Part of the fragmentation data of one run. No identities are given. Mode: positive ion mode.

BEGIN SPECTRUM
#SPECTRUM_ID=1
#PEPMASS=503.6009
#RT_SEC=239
#m/z (Th),norm. int.
134.913,259
249.145,292
261.108,270
309.200,287
334.864,326
345.166,298
352.197,264
367.205,298
452.232,270
495.941,343
496.281,798
501.593,287
501.956,287
503.598,1000
END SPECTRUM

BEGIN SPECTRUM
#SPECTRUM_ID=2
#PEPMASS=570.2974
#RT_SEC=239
#m/z (Th),norm. int.
137.060,929
184.074,1000
205.135,816
213.136,718
234.217,775
243.168,775
254.137,732
299.189,788
303.084,816
325.163,704
353.195,760
388.689,760
552.619,816
568.015,704
END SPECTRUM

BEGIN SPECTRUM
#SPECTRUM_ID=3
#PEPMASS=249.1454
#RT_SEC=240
#m/z (Th),norm. int.
106.135,100
135.057,125
136.081,97
173.172,100
175.116,150
181.902,100
215.097,133
220.244,105
228.126,102
231.094,116
233.116,105
247.088,111
247.126,136
249.147,1000
END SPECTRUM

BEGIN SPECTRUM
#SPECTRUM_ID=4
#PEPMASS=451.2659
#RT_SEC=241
#m/z (Th),norm. int.
135.040,196
141.083,221
151.047,230
192.072,208
225.145,226
353.195,230
392.694,226
407.198,243
426.137,208
433.252,298
449.202,260
449.234,221
449.467,260
451.268,1000
END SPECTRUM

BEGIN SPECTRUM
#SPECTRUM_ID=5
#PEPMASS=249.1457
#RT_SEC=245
#m/z (Th),norm. int.
83.088,117
84.995,131
166.135,168
192.221,117
193.080,148
211.059,134
222.189,120
227.201,155
229.064,175
230.039,144
233.141,141
247.111,124
247.135,172
249.147,1000
END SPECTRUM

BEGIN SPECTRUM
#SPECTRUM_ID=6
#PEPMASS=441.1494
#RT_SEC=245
#m/z (Th),norm. int.
123.111,192
133.107,170
159.894,162
183.118,159
210.114,207
211.125,192
217.086,199
229.071,170
265.095,255
303.016,170
393.157,151
438.978,199
439.240,266
441.154,1000
END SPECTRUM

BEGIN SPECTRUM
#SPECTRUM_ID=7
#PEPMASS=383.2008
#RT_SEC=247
#m/z (Th),norm. int.
121.162,392
123.043,362
167.070,385
189.047,315
209.143,461
209.759,354
230.994,338
252.009,346
281.044,415
365.188,362
373.129,446
381.157,369
381.686,354
383.203,1000
END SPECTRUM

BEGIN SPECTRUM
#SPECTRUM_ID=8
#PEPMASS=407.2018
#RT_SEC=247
#m/z (Th),norm. int.
93.017,197
109.100,221
143.105,193
149.060,303
151.050,197
232.142,188
265.117,180
275.133,176
301.275,201
341.118,217
389.196,193
405.193,385
405.228,316
407.205,1000
END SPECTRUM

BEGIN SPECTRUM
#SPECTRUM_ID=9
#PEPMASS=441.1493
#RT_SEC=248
#m/z (Th),norm. int.
133.903,857
155.108,750
167.059,821
191.132,732
203.071,804
245.153,768
257.189,982
306.141,911
333.151,804
387.141,911
405.204,821
407.206,714
409.245,786
438.252,1000
END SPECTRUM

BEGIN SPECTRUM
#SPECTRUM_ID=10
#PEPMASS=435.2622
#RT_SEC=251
#m/z (Th),norm. int.
143.011,594
157.102,434
167.069,490
182.079,490
183.039,424
248.072,434
267.162,434
273.047,547
356.115,453
367.159,443
382.246,481
399.217,490
433.222,1000
433.254,707
END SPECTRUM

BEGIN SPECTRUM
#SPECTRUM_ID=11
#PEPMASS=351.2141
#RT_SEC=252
#m/z (Th),norm. int.
99.046,83
125.122,78
259.176,90
263.745,97
292.067,90
317.220,89
331.112,89
334.158,96
334.213,80
337.229,78
342.126,90
349.159,133
349.196,405
351.213,1000
END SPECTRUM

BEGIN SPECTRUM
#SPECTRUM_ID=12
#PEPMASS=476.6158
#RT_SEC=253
#m/z (Th),norm. int.
172.111,700
183.144,767
212.095,817
257.904,767
267.140,750
291.194,717
326.177,867
379.201,700
395.139,783
435.249,700
444.319,700
457.220,817
459.307,917
474.211,1000
END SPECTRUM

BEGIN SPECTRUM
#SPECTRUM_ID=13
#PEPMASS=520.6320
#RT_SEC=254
#m/z (Th),norm. int.
155.094,564
208.068,542
210.120,680
281.141,564
306.100,585
320.194,574
330.707,585
359.251,553
375.119,649
389.164,553
427.156,596
510.246,713
513.624,787
520.624,1000
END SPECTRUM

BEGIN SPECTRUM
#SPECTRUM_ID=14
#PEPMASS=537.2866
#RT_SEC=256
#m/z (Th),norm. int.
121.068,331
126.095,324
128.997,352
175.082,324
203.023,338
261.165,379
281.177,317
307.236,338
406.155,379
441.266,310
449.249,331
535.271,324
535.326,842
537.292,1000
END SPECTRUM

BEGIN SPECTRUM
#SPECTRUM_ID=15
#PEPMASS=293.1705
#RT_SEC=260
#m/z (Th),norm. int.
97.066,438
107.093,312
149.068,430
159.122,430
188.156,344
209.121,344
227.135,344
259.076,461
273.149,328
274.091,336
274.200,406
291.159,320
291.191,391
293.174,1000
END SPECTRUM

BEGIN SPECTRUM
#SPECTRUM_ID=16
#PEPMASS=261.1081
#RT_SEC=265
#m/z (Th),norm. int.
75.059,97
101.011,95
123.074,78
141.881,95
147.125,104
180.844,100
180.921,97
195.964,137
221.102,114
226.147,88
232.864,90
245.038,97
252.158,111
261.112,1000
END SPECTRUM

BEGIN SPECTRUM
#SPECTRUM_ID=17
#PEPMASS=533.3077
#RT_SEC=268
#m/z (Th),norm. int.
111.076,320
212.060,267
221.143,267
243.145,286
250.804,277
270.838,252
284.193,320
285.846,243
305.171,257
323.329,252
333.253,262
531.276,330
531.307,306
533.310,1000
END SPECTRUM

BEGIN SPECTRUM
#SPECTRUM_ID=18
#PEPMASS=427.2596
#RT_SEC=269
#m/z (Th),norm. int.
144.085,372
146.889,504
171.117,372
187.019,430
187.074,397
272.101,455
284.182,364
325.246,405
339.099,413
350.087,397
379.655,438
393.270,521
409.213,471
425.214,1000
END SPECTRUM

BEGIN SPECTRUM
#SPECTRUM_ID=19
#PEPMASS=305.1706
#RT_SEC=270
#m/z (Th),norm. int.
137.054,314
139.099,352
157.132,428
160.029,390
169.061,352
173.991,419
191.042,362
228.147,581
247.170,400
258.720,448
265.143,381
271.166,343
301.251,295
305.170,1000
END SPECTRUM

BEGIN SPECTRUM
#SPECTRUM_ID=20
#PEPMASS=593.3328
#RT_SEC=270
#m/z (Th),norm. int.
136.130,383
169.067,376
193.088,362
206.778,397
341.125,369
357.137,383
428.009,404
570.993,397
572.588,390
577.805,369
585.832,418
591.310,369
591.369,724
593.335,1000
END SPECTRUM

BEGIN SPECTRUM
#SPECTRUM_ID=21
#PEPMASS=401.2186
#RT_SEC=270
#m/z (Th),norm. int.
111.002,573
119.051,563
132.039,400
139.003,418
149.094,409
157.010,464
189.126,400
233.083,400
268.090,418
269.020,618
297.205,418
298.153,527
368.113,491
401.218,1000
END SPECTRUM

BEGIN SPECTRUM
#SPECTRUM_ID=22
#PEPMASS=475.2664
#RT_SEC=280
#m/z (Th),norm. int.
120.047,687
180.078,1000
206.080,702
229.098,627
231.127,657
237.221,657
253.081,657
278.138,627
287.156,687
297.133,731
300.105,851
439.241,657
444.541,791
460.267,642
END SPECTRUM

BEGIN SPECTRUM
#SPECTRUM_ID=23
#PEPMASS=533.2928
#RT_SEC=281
#m/z (Th),norm. int.
235.100,444
247.163,427
249.151,427
254.143,427
311.183,479
321.170,410
325.167,402
327.688,402
419.246,461
437.094,513
479.199,402
515.233,487
515.311,402
531.271,1000
END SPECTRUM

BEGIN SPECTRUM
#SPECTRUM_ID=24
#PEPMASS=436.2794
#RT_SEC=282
#m/z (Th),norm. int.
135.121,765
151.111,691
163.085,823
227.162,705
261.184,676
264.122,705
270.831,941
279.122,720
296.156,779
319.165,779
326.119,691
380.667,750
417.249,1000
434.267,750
END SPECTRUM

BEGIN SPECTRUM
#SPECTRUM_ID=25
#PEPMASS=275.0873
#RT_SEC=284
#m/z (Th),norm. int.
91.056,833
116.928,259
141.098,1000
151.077,759
152.963,93
180.095,833
198.132,741
211.996,815
226.051,833
231.057,556
237.182,593
257.179,982
259.133,685
273.103,759
END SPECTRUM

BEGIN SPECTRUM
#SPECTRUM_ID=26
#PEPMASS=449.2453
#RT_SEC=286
#m/z (Th),norm. int.
137.093,473
161.124,491
227.126,411
233.075,438
254.130,411
290.145,428
305.091,411
349.253,455
351.201,554
409.378,428
415.236,643
447.230,857
447.274,1000
449.246,786
END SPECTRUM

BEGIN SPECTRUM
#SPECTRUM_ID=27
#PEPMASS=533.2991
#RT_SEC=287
#m/z (Th),norm. int.
159.039,394
175.069,361
261.110,672
277.190,475
279.119,361
299.085,369
371.167,385
391.665,426
391.732,385
419.291,377
453.063,418
458.387,418
531.196,451
533.299,1000
END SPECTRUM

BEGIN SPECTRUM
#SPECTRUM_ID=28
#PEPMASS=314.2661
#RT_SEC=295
#m/z (Th),norm. int.
149.065,287
155.108,309
220.785,279
226.179,316
229.101,302
244.051,272
248.081,360
255.121,353
276.227,294
277.211,287
278.192,287
278.241,1000
280.270,287
281.177,316
END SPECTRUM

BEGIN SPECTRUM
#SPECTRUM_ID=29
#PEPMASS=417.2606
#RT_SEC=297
#m/z (Th),norm. int.
161.132,555
163.068,467
193.088,489
227.066,645
233.064,467
235.106,478
287.861,545
327.738,622
347.195,478
360.187,589
378.167,600
398.195,522
399.235,478
417.256,1000
END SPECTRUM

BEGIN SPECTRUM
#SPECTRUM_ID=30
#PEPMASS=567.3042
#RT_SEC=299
#m/z (Th),norm. int.
99.882,389
186.108,403
209.114,340
247.132,403
251.125,528
305.167,368
349.178,340
391.233,396
423.193,361
490.224,424
564.270,403
565.299,472
565.354,1000
567.302,424
END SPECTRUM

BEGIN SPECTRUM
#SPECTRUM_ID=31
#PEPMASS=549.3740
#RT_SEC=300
#m/z (Th),norm. int.
175.833,481
247.145,471
248.113,490
349.191,481
359.176,481
371.267,481
373.152,538
412.206,509
451.247,490
524.716,481
547.297,1000
547.343,894
547.356,865
549.371,817
END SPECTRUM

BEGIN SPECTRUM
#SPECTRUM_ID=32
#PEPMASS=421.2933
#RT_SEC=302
#m/z (Th),norm. int.
124.960,260
199.156,302
281.174,266
299.288,302
310.661,278
331.192,278
369.092,296
385.142,302
403.284,438
408.428,296
409.442,266
411.236,302
419.242,432
419.274,1000
END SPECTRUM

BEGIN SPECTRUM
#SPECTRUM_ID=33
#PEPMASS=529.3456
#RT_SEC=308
#m/z (Th),norm. int.
175.008,359
201.054,375
225.880,398
260.156,414
261.123,383
305.178,391
342.796,406
375.019,414
415.218,469
455.354,383
489.286,383
509.276,375
527.214,446
527.285,1000
END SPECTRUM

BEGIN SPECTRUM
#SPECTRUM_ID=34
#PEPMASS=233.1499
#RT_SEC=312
#m/z (Th),norm. int.
102.971,492
135.054,692
159.109,677
171.203,723
175.103,615
188.976,461
207.052,554
221.096,138
221.128,430
225.151,507
233.150,1000
END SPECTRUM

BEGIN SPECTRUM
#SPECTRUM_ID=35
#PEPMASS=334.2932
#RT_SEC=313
#m/z (Th),norm. int.
105.031,263
200.228,237
207.130,276
238.108,296
241.032,243
274.176,263
276.147,329
313.689,230
315.150,243
317.167,290
317.216,263
318.164,263
332.323,309
334.292,1000
END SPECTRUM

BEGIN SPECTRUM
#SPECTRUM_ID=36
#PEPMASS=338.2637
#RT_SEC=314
#m/z (Th),norm. int.
135.117,290
147.120,447
189.060,335
193.066,309
240.136,303
257.901,329
263.011,309
304.191,309
308.147,283
310.247,283
319.194,263
321.203,263
336.239,257
338.265,1000
END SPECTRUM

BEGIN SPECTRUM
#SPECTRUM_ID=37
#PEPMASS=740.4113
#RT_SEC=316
#m/z (Th),norm. int.
169.087,103
171.132,140
190.099,105
276.194,88
335.149,96
389.247,96
398.065,96
427.211,88
534.247,105
577.299,94
659.789,94
674.881,102
737.923,213
740.412,1000
END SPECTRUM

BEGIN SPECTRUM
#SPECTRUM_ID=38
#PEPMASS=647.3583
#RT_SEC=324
#m/z (Th),norm. int.
143.114,564
189.061,769
259.146,590
363.178,603
392.651,551
401.184,551
452.699,628
459.257,615
533.212,577
590.297,577
600.920,577
632.366,551
644.774,551
647.368,1000
END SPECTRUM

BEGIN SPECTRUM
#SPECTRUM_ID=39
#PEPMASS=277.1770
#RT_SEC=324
#m/z (Th),norm. int.
127.114,1000
147.111,420
154.037,420
162.867,375
167.067,428
209.117,473
211.197,312
211.991,482
216.108,375
218.114,312
219.112,464
244.051,527
261.178,348
277.178,536
END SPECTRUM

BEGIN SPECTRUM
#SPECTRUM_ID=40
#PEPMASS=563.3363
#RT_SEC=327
#m/z (Th),norm. int.
124.937,216
139.069,211
197.083,291
221.081,277
315.206,263
355.211,286
419.870,272
420.221,244
421.184,263
543.306,216
547.340,235
561.338,1000
561.644,258
561.799,216
END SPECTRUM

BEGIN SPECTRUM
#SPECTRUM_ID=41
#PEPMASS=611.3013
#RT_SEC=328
#m/z (Th),norm. int.
125.096,48
247.161,55
271.156,47
316.192,55
381.332,52
383.438,50
429.522,50
474.896,48
561.300,48
584.292,56
599.443,52
607.372,55
609.317,78
611.304,1000
END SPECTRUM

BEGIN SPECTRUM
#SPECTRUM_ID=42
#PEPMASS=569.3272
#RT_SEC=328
#m/z (Th),norm. int.
109.100,296
167.059,277
227.132,314
229.071,333
291.191,283
341.202,308
397.101,308
533.235,302
553.336,296
558.141,384
565.585,340
567.287,729
567.345,812
569.335,1000
END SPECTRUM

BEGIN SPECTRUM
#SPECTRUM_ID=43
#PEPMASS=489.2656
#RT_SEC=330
#m/z (Th),norm. int.
171.141,327
225.121,290
277.180,340
307.233,302
312.154,278
332.222,290
429.229,333
436.259,358
466.154,284
478.181,278
481.263,327
486.776,309
487.281,475
489.267,1000
END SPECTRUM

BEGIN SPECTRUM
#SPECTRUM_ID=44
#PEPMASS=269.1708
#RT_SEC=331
#m/z (Th),norm. int.
84.080,274
139.071,216
158.964,177
163.154,191
203.094,260
205.187,172
209.160,221
212.089,186
215.161,186
252.202,181
252.246,196
267.161,1000
267.205,186
269.172,427
END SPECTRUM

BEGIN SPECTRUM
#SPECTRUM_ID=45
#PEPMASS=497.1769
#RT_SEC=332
#m/z (Th),norm. int.
119.086,126
122.064,118
203.065,137
234.105,120
250.152,146
285.180,120
315.143,120
374.989,118
393.223,126
396.756,154
486.148,126
494.309,171
495.254,179
497.176,1000
END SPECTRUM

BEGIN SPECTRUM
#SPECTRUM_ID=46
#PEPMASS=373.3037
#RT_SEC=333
#m/z (Th),norm. int.
105.072,257
137.854,164
157.992,138
195.107,171
231.185,135
254.247,1000
255.249,184
261.149,168
269.148,151
313.217,145
320.052,168
333.210,174
336.177,184
373.303,543
END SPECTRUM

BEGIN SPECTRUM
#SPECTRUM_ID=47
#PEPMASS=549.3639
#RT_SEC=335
#m/z (Th),norm. int.
223.089,610
250.174,597
265.133,610
279.172,646
333.179,573
343.235,597
377.235,634
383.259,622
420.226,634
431.268,817
463.271,719
539.125,585
547.362,1000
547.834,683
END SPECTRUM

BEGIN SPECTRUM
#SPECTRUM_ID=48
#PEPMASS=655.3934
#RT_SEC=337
#m/z (Th),norm. int.
99.045,279
169.121,246
183.091,242
315.221,251
373.030,242
453.232,405
614.205,251
621.339,233
635.780,246
641.345,265
648.367,246
652.738,237
653.359,1000
655.392,349
END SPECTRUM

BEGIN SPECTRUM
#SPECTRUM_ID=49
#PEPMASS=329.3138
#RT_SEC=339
#m/z (Th),norm. int.
123.117,113
141.088,101
181.100,111
189.088,140
268.263,1000
268.291,155
269.270,455
270.265,157
286.283,125
301.148,125
303.147,103
311.159,130
311.216,101
329.312,757
END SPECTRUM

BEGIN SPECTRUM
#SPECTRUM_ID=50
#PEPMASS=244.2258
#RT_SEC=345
#m/z (Th),norm. int.
109.098,224
114.089,172
128.949,216
135.052,216
183.171,151
189.159,116
226.215,181
227.162,155
227.200,147
242.250,82
242.278,168
244.225,1000
END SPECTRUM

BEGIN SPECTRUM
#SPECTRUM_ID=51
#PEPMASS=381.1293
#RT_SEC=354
#m/z (Th),norm. int.
175.145,79
187.109,52
243.050,48
250.063,53
255.121,63
279.235,51
284.357,47
309.084,45
311.123,63
335.247,55
356.213,48
359.322,64
379.237,79
381.132,1000
END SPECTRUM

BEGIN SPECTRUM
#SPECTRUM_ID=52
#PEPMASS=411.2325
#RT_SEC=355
#m/z (Th),norm. int.
112.041,298
131.089,236
158.162,298
200.171,275
210.821,253
215.126,287
258.195,253
273.935,298
282.136,230
355.154,281
393.211,264
397.279,236
409.197,1000
409.325,270
END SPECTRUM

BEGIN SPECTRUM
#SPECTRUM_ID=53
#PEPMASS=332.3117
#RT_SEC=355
#m/z (Th),norm. int.
105.036,1000
149.060,825
166.979,397
200.856,262
213.049,309
246.138,357
263.954,262
288.138,302
296.291,349
313.121,262
314.277,373
314.302,246
330.305,278
332.307,373
END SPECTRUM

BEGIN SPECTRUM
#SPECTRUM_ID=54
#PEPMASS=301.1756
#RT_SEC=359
#m/z (Th),norm. int.
121.860,135
156.835,128
171.068,131
240.263,135
241.256,173
253.211,128
254.276,144
255.312,131
259.165,125
263.169,173
266.292,189
284.294,1000
285.301,394
301.179,692
END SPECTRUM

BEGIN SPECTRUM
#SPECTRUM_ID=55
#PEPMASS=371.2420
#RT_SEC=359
#m/z (Th),norm. int.
107.085,444
125.098,444
149.055,350
160.120,350
190.118,333
213.151,436
237.151,410
245.149,333
255.230,402
268.263,367
311.117,342
327.137,607
356.694,453
371.238,1000
END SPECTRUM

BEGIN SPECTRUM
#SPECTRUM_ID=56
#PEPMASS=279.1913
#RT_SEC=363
#m/z (Th),norm. int.
95.088,918
109.098,776
124.005,714
133.031,796
135.073,857
137.105,918
150.132,837
166.985,694
185.111,776
201.161,755
206.755,1000
260.179,735
277.169,755
277.194,878
END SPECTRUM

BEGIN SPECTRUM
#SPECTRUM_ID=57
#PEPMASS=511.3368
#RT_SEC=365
#m/z (Th),norm. int.
127.047,1000
219.120,873
227.117,746
321.157,826
339.660,889
357.160,746
437.357,794
463.279,842
474.268,778
476.306,746
491.296,746
493.566,968
495.935,968
509.319,1000
END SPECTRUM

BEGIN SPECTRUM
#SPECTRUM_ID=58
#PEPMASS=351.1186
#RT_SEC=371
#m/z (Th),norm. int.
119.025,129
247.032,89
263.147,102
273.090,89
278.119,89
293.249,98
309.119,87
326.878,84
329.315,104
331.181,189
333.274,89
334.937,96
349.048,87
351.119,1000
END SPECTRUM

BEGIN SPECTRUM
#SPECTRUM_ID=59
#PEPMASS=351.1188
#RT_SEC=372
#m/z (Th),norm. int.
124.989,500
129.071,637
151.118,437
160.065,525
208.990,537
221.048,463
221.075,475
226.197,450
235.123,525
253.145,575
313.177,1000
313.217,687
331.196,850
349.264,412
END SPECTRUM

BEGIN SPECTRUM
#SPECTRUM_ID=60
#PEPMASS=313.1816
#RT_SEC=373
#m/z (Th),norm. int.
91.061,349
103.056,242
105.041,282
149.058,1000
159.022,315
161.018,275
187.114,275
209.114,302
295.168,335
296.280,228
297.216,248
310.714,282
310.798,289
313.182,819
END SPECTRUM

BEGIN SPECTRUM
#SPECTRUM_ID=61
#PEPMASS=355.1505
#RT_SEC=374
#m/z (Th),norm. int.
103.993,50
190.242,62
191.182,55
292.295,60
296.163,100
296.292,135
311.222,53
314.203,60
331.194,71
335.176,69
337.261,71
339.205,57
353.277,59
355.149,1000
END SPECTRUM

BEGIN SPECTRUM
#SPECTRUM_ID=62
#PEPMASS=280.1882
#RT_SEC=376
#m/z (Th),norm. int.
81.992,428
110.096,539
136.109,549
151.094,461
152.112,846
159.114,439
167.116,571
195.088,648
203.178,472
215.888,406
224.124,561
237.887,406
260.201,363
280.190,1000
END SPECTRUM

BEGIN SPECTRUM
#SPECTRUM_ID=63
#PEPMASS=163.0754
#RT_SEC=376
#m/z (Th),norm. int.
105.033,1000
106.037,925
123.091,622
END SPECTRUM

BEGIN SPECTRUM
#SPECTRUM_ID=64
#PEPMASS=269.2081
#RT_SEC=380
#m/z (Th),norm. int.
81.919,622
108.092,444
111.111,400
128.942,389
201.003,444
217.197,456
224.214,511
249.186,444
253.097,389
253.219,478
266.990,489
267.107,544
267.166,711
269.207,1000
END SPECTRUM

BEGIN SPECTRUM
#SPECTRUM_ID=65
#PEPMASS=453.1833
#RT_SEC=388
#m/z (Th),norm. int.
167.101,444
227.193,409
229.140,426
249.236,469
339.195,461
347.173,383
348.220,391
360.705,600
367.858,617
405.153,409
413.278,444
429.164,747
451.259,1000
451.297,861
END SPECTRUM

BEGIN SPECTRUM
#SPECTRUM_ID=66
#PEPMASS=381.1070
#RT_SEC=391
#m/z (Th),norm. int.
167.072,243
190.003,235
209.996,257
224.101,235
229.991,287
252.006,331
261.133,243
272.998,257
286.310,265
322.360,198
336.254,323
362.253,235
379.244,338
381.109,1000
END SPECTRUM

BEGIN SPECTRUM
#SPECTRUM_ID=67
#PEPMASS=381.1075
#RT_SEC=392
#m/z (Th),norm. int.
105.031,203
119.036,189
181.135,181
211.171,198
297.243,264
299.371,115
319.230,137
330.204,216
338.297,264
354.038,128
354.836,110
364.833,110
379.156,229
381.109,1000
END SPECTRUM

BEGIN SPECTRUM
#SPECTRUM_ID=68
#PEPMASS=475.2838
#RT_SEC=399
#m/z (Th),norm. int.
167.835,129
205.226,102
227.196,147
365.129,149
385.701,96
386.221,102
432.211,108
464.803,185
465.301,100
472.806,104
473.277,201
473.343,251
473.780,106
475.288,1000
END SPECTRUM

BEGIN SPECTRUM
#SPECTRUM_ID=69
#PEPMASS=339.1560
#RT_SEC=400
#m/z (Th),norm. int.
142.941,234
221.105,147
243.125,223
251.056,166
256.136,155
273.834,151
276.237,170
281.124,204
284.236,185
289.800,185
297.178,189
324.323,193
337.107,400
339.152,1000
END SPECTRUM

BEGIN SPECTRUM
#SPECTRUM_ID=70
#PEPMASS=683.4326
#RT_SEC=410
#m/z (Th),norm. int.
233.056,87
260.914,118
271.140,99
337.112,89
353.162,92
360.690,89
597.331,99
605.421,155
606.419,97
619.300,155
663.434,89
681.383,90
681.437,188
683.436,1000
END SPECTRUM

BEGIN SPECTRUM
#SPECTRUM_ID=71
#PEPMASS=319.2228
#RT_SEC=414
#m/z (Th),norm. int.
129.062,123
133.061,135
139.076,89
163.103,108
257.099,108
263.134,129
268.025,126
268.334,15
278.022,132
297.164,31
311.696,197
317.170,95
317.209,111
319.224,1000
END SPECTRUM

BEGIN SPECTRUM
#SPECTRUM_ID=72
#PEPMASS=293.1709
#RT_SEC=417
#m/z (Th),norm. int.
92.067,412
109.102,485
160.138,237
164.209,196
175.116,392
181.047,577
198.904,454
235.090,526
242.127,454
249.218,381
273.186,464
276.171,299
277.171,299
293.170,1000
END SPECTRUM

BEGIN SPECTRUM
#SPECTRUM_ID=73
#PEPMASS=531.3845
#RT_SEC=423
#m/z (Th),norm. int.
93.034,32
127.024,33
164.134,39
242.929,32
245.146,31
318.199,45
325.088,30
383.691,32
444.323,31
487.298,33
492.222,31
505.272,34
529.353,39
531.384,1000
END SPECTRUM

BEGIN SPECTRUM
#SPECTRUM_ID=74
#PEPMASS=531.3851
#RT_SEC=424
#m/z (Th),norm. int.
127.040,32
221.125,31
283.271,34
342.273,31
363.189,31
364.726,38
430.326,34
453.088,31
468.330,39
478.298,40
502.328,31
503.074,32
525.282,37
531.384,1000
END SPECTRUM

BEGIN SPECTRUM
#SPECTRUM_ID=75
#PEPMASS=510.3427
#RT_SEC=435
#m/z (Th),norm. int.
118.089,171
120.102,146
217.943,143
244.090,237
249.193,154
283.160,151
311.292,749
313.308,254
430.398,237
431.382,211
466.210,146
495.439,151
507.368,180
510.344,1000
END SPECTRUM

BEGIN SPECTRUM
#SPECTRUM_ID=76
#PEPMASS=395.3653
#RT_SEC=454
#m/z (Th),norm. int.
109.100,185
112.117,181
121.099,230
137.095,193
145.101,202
159.117,276
240.099,181
252.060,185
259.277,206
266.080,189
297.930,202
356.716,202
382.230,202
395.368,1000
END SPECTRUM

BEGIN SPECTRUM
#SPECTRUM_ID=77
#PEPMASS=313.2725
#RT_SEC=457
#m/z (Th),norm. int.
83.954,55
109.095,60
115.054,54
118.078,79
134.057,68
135.114,65
146.065,55
161.098,118
217.885,56
257.249,96
275.257,78
311.162,130
311.767,59
313.274,1000
END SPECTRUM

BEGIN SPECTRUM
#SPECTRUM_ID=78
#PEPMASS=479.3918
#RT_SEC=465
#m/z (Th),norm. int.
133.084,783
134.087,589
177.111,938
178.111,388
207.052,364
239.147,388
275.155,364
283.175,628
283.259,838
285.282,543
445.212,442
446.305,395
472.707,388
479.385,1000
END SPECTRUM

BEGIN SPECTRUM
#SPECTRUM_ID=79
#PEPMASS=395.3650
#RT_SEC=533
#m/z (Th),norm. int.
123.119,67
129.070,67
145.100,168
146.102,66
147.110,84
157.100,142
159.117,86
161.139,80
173.130,108
185.138,67
196.040,65
201.159,67
227.172,81
395.367,1000
END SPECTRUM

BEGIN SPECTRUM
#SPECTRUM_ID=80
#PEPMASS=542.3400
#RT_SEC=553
#m/z (Th),norm. int.
171.136,111
215.953,109
233.074,109
320.187,120
347.325,141
404.928,148
520.830,120
522.949,118
538.863,282
539.329,116
539.883,150
540.013,127
540.360,227
542.340,1000
END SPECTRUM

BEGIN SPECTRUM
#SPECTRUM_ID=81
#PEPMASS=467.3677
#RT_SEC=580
#m/z (Th),norm. int.
80.026,45
157.098,30
205.195,102
278.893,93
332.911,100
348.257,68
353.259,153
401.257,102
424.159,110
464.372,79
465.157,87
465.364,93
467.368,1000
END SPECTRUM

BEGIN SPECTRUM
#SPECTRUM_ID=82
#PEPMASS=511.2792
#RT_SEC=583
#m/z (Th),norm. int.
142.881,258
142.937,1000
227.955,294
232.133,270
232.858,276
255.223,258
399.321,307
469.331,270
476.355,251
508.578,301
509.338,344
509.375,368
509.613,337
509.685,245
END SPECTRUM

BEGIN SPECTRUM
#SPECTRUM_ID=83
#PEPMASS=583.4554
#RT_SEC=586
#m/z (Th),norm. int.
97.101,479
226.967,419
310.910,427
395.353,393
408.464,479
562.031,444
580.377,521
580.408,410
580.512,487
580.697,402
580.889,727
581.389,1000
581.697,419
581.892,479
END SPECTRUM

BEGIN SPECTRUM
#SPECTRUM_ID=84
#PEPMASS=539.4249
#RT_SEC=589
#m/z (Th),norm. int.
200.949,108
270.965,131
284.331,103
320.861,116
493.253,170
509.061,111
536.357,116
536.603,272
536.859,103
537.233,103
537.364,342
537.614,236
537.869,198
539.428,1000
END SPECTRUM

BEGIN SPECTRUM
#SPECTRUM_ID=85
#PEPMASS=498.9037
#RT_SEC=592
#m/z (Th),norm. int.
147.817,86
158.972,91
208.177,82
225.154,82
226.952,1000
227.949,106
289.895,73
294.939,188
320.857,119
362.931,228
365.149,111
480.465,77
496.325,117
497.332,84
END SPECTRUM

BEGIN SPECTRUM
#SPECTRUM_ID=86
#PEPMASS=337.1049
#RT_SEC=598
#m/z (Th),norm. int.
96.113,178
135.054,126
200.873,246
226.949,157
230.873,199
273.037,167
286.972,26
313.801,120
333.405,73
335.184,126
337.107,1000
END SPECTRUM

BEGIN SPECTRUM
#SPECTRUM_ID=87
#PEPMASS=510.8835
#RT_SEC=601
#m/z (Th),norm. int.
156.990,318
194.160,79
226.949,572
300.726,413
371.213,524
489.788,460
492.417,603
499.425,762
509.294,683
509.325,1000
END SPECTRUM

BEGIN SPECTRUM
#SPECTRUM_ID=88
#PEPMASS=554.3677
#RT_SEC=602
#m/z (Th),norm. int.
216.916,160
347.774,163
352.866,166
507.682,208
510.003,186
516.334,176
543.376,163
544.378,166
547.326,176
551.483,163
551.619,394
551.889,283
552.018,169
554.371,1000
END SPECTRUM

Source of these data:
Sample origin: Homo sapiens
Acquired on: maXis
Preparation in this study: Moist swabs (50% ethanol), extracted in ethanol-water (1:1); reverse-phase C18 LC, ESI positive, Bruker maXis Impact MS/MS.
Clinical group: healthy
Material: skin swab
Extract: ethanol-water (1:1)
Method: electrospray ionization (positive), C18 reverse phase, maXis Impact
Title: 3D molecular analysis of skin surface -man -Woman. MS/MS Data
